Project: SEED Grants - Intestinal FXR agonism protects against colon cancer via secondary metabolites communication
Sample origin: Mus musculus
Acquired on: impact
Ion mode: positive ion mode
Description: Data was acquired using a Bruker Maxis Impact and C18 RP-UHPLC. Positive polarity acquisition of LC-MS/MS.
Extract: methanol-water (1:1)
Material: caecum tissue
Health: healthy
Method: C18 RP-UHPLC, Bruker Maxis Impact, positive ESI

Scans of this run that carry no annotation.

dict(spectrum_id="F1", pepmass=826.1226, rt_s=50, peakList=[(623.034,21),(622.030,100),(524.846,2),(205.096,6),(189.062,3),(188.070,35)])

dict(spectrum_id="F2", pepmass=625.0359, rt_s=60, peakList=[(623.032,34),(622.029,100),(558.017,5),(541.008,4),(540.006,14),(477.990,6),(475.995,4),(455.988,3),(415.972,2),(413.977,3),(393.969,5),(331.956,3)])

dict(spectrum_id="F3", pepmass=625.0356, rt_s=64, peakList=[(623.031,37),(622.028,100),(558.016,5),(541.007,4),(540.005,14),(477.989,5),(475.995,3),(455.987,3),(415.969,2),(413.975,2),(393.970,3),(331.952,3)])

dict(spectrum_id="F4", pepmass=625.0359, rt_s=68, peakList=[(623.031,32),(622.029,100),(558.017,4),(541.009,4),(540.007,14),(477.989,5),(475.994,4),(455.985,2),(415.973,2),(413.977,3),(393.969,4),(331.953,2)])

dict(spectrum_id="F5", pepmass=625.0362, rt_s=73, peakList=[(623.032,35),(622.029,100),(558.017,5),(541.008,4),(540.006,14),(477.991,5),(475.992,3),(455.988,3),(413.977,3),(393.970,3),(331.953,2)])

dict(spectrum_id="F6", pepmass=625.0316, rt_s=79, peakList=[(623.032,33),(622.029,100),(558.018,5),(541.008,3),(540.007,12),(477.987,5),(475.992,3),(455.988,3),(393.969,3),(331.954,2)])

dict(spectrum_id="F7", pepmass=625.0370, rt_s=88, peakList=[(623.032,34),(622.029,100),(558.017,5),(541.009,4),(540.006,14),(477.989,6),(475.991,4),(455.989,3),(415.971,3),(413.978,3),(393.970,4),(331.952,3)])

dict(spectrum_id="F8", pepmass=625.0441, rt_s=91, peakList=[(623.033,36),(622.029,100),(558.018,6),(541.008,5),(540.007,15),(477.988,5),(475.994,4),(455.987,3),(415.975,2),(393.971,4),(331.953,2)])

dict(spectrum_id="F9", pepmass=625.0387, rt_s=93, peakList=[(623.033,36),(622.029,100),(558.018,4),(541.012,4),(540.006,14),(477.988,5),(475.995,4),(455.985,3),(413.978,3),(393.970,4),(331.954,2)])

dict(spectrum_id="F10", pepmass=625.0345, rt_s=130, peakList=[(623.031,32),(622.029,100),(558.015,4),(541.007,3),(540.007,14),(477.990,5),(475.995,3),(455.987,3),(415.974,2),(413.976,3),(393.970,3),(331.954,3)])

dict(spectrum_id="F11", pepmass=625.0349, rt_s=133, peakList=[(623.031,32),(622.029,100),(558.017,5),(541.010,4),(540.006,15),(477.990,6),(475.994,4),(455.987,3),(413.977,3),(393.972,4),(331.953,2)])

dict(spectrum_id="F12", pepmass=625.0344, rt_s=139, peakList=[(623.032,33),(622.029,100),(558.015,5),(541.009,4),(540.005,14),(477.988,7),(475.995,5),(455.986,4),(413.976,2),(393.970,3)])

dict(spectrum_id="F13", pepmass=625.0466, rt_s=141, peakList=[(623.032,34),(622.029,100),(558.015,4),(541.006,4),(540.006,13),(477.988,5),(475.996,3),(455.986,4),(415.972,2),(413.977,3),(393.971,3),(331.954,3)])

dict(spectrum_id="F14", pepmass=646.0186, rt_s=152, peakList=[(644.012,100),(610.155,5),(535.145,5),(514.987,6),(477.913,6),(443.921,7),(424.826,6),(417.001,6),(393.993,6),(393.848,5),(286.098,5),(254.116,6),(208.064,6),(193.060,8),(181.095,6),(132.049,7)])

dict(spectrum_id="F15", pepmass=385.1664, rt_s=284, peakList=[(367.180,9),(359.245,8),(347.142,8),(346.012,7),(333.169,9),(285.108,7),(263.059,7),(247.086,17),(244.153,8),(231.982,7),(231.122,20),(230.116,33),(229.109,100),(215.091,11),(214.093,10),(210.079,7),(202.099,7),(200.971,7),(197.088,7),(172.085,7),(137.106,11),(108.058,7)])

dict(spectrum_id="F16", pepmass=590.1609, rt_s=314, peakList=[(590.161,100),(588.161,6),(582.010,2),(581.298,2),(569.312,1),(550.295,1),(533.273,1),(533.155,4),(532.148,19),(531.149,51),(529.204,2),(529.150,4),(477.220,1),(473.146,3),(472.136,5),(419.235,2),(409.159,3),(369.004,2),(349.966,1),(329.006,1),(267.117,1),(179.109,2)])

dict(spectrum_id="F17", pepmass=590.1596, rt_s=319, peakList=[(590.161,100),(588.161,7),(533.030,5),(532.151,13),(531.147,41),(530.156,4),(511.214,4),(497.745,4),(477.946,4),(472.141,4),(432.983,4),(422.917,4),(410.155,4),(365.875,4),(349.159,4),(339.009,4),(284.116,4),(243.913,4),(205.076,4),(198.188,4),(194.900,4),(186.130,4)])

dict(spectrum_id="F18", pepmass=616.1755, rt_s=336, peakList=[(616.176,100),(614.177,6),(559.175,2),(558.164,15),(558.027,2),(557.992,1),(557.161,40),(556.951,1),(555.168,3),(554.523,1),(540.178,1),(498.144,3),(485.285,1),(479.299,1),(400.965,2),(363.194,2),(349.205,1),(336.893,1),(321.010,1),(244.922,1),(175.121,2),(98.986,2)])

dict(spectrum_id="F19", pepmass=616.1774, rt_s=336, peakList=[(616.176,100),(614.181,6),(559.168,5),(558.168,12),(557.370,2),(557.254,2),(557.164,49),(556.164,2),(555.166,3),(540.006,2),(527.958,2),(498.150,4),(489.361,2),(384.875,2),(348.333,2),(336.839,2),(287.958,2),(201.103,2),(175.159,2),(167.022,2),(143.079,2),(126.056,2)])

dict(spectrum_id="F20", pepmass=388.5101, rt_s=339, peakList=[(355.262,14),(331.130,35),(309.256,16),(275.068,9),(254.930,5),(241.195,4),(231.086,5),(227.142,6),(227.044,12),(215.194,4),(201.162,7),(199.148,8),(193.027,5),(176.017,8),(175.014,100),(152.975,5),(147.115,4),(145.100,9),(143.084,4),(119.049,7),(117.069,4),(105.070,14)])

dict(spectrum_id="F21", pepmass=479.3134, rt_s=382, peakList=[(479.309,100),(459.116,4),(418.392,5),(407.815,4),(385.211,4),(360.942,4),(336.979,7),(294.885,4),(268.922,5),(255.217,4),(204.177,4),(203.000,4),(172.010,5),(145.102,6),(138.005,4),(102.947,5)])

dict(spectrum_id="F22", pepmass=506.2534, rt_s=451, peakList=[(465.340,2),(369.172,4),(263.096,2),(251.117,3),(250.116,9),(249.112,37),(193.084,2),(163.076,2),(159.124,3),(129.056,3),(121.067,8),(119.049,14),(113.056,2),(112.044,2),(111.047,4),(106.070,5),(105.071,100),(103.054,7),(83.052,2)])

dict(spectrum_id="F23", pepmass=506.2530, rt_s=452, peakList=[(466.345,3),(465.332,3),(369.167,3),(348.332,3),(313.826,4),(268.162,3),(250.117,6),(249.111,41),(229.088,3),(193.080,5),(167.081,4),(159.077,3),(143.090,3),(129.055,9),(122.077,3),(121.066,14),(120.054,3),(119.049,18),(111.044,7),(106.072,6),(105.071,100),(103.054,3)])

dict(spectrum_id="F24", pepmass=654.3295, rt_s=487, peakList=[(639.305,5),(638.310,18),(637.308,53),(583.246,3),(582.245,22),(581.241,100),(526.183,6),(525.179,27),(469.120,8),(411.101,3),(393.086,16),(337.025,14),(147.119,4)])

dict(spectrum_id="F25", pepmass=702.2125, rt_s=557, peakList=[(429.090,19),(373.092,10),(372.101,8),(371.098,23),(360.027,11),(359.026,45),(358.065,9),(357.074,11),(356.070,18),(355.070,100),(341.019,11),(308.158,8),(303.017,14),(300.061,8),(299.064,40),(285.009,17),(281.050,13),(267.004,14),(225.042,26),(223.064,28),(184.073,19),(167.055,18)])

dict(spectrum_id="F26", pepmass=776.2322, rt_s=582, peakList=[(430.086,16),(429.090,42),(373.080,29),(372.110,14),(371.104,39),(360.028,14),(359.027,85),(357.067,39),(356.070,53),(355.072,100),(341.021,15),(303.025,15),(301.058,16),(300.061,24),(299.060,83),(285.008,39),(281.047,27),(226.045,13),(225.041,22),(224.063,12),(223.063,41),(167.056,26)])

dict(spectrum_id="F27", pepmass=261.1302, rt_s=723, peakList=[(261.131,100),(259.170,6),(205.116,5),(203.132,5),(203.089,8),(191.127,4),(190.100,5),(185.114,5),(183.100,6),(179.123,6),(178.123,4),(174.105,7),(161.088,4),(151.098,5),(147.081,11),(136.111,5),(135.091,5),(130.078,4),(124.083,5),(119.086,5),(105.068,5),(94.067,7)])

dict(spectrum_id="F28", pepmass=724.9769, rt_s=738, peakList=[(724.975,5),(713.961,5),(711.958,9),(704.966,5),(703.960,41),(702.968,13),(701.962,100),(685.955,4),(684.961,3),(683.949,21),(681.954,17),(677.948,2),(665.937,3),(663.947,5),(639.943,2),(637.944,3),(602.021,7),(582.015,6),(562.019,2)])

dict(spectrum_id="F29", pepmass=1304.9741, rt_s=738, peakList=[(1304.970,16),(713.970,3),(711.953,12),(704.970,4),(703.959,46),(702.965,14),(701.960,100),(685.951,8),(684.962,3),(683.954,18),(681.952,4),(622.019,2)])

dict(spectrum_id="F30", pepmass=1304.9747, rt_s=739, peakList=[(1304.973,21),(713.952,4),(711.958,9),(704.958,4),(703.960,38),(702.965,12),(701.961,100),(685.947,7),(684.955,3),(683.946,14)])

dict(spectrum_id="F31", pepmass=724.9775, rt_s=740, peakList=[(724.978,5),(713.962,3),(712.960,3),(711.950,13),(704.966,6),(703.960,44),(702.959,14),(701.962,100),(685.945,9),(684.956,3),(683.950,25),(682.964,2),(681.959,14),(665.937,2),(663.946,3),(639.933,3),(637.954,4),(603.023,2),(602.022,8),(599.937,3),(582.019,13),(540.972,2)])

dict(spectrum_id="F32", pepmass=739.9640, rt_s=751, peakList=[(739.962,83),(722.952,31),(721.951,83),(719.961,23),(696.980,27),(695.980,87),(693.966,13),(678.980,24),(677.962,100),(675.963,18),(622.025,15),(603.027,10),(602.958,10),(602.021,35),(598.019,18),(576.745,8),(564.020,12),(540.007,45),(485.912,9),(455.992,9),(413.973,10),(393.960,10)])
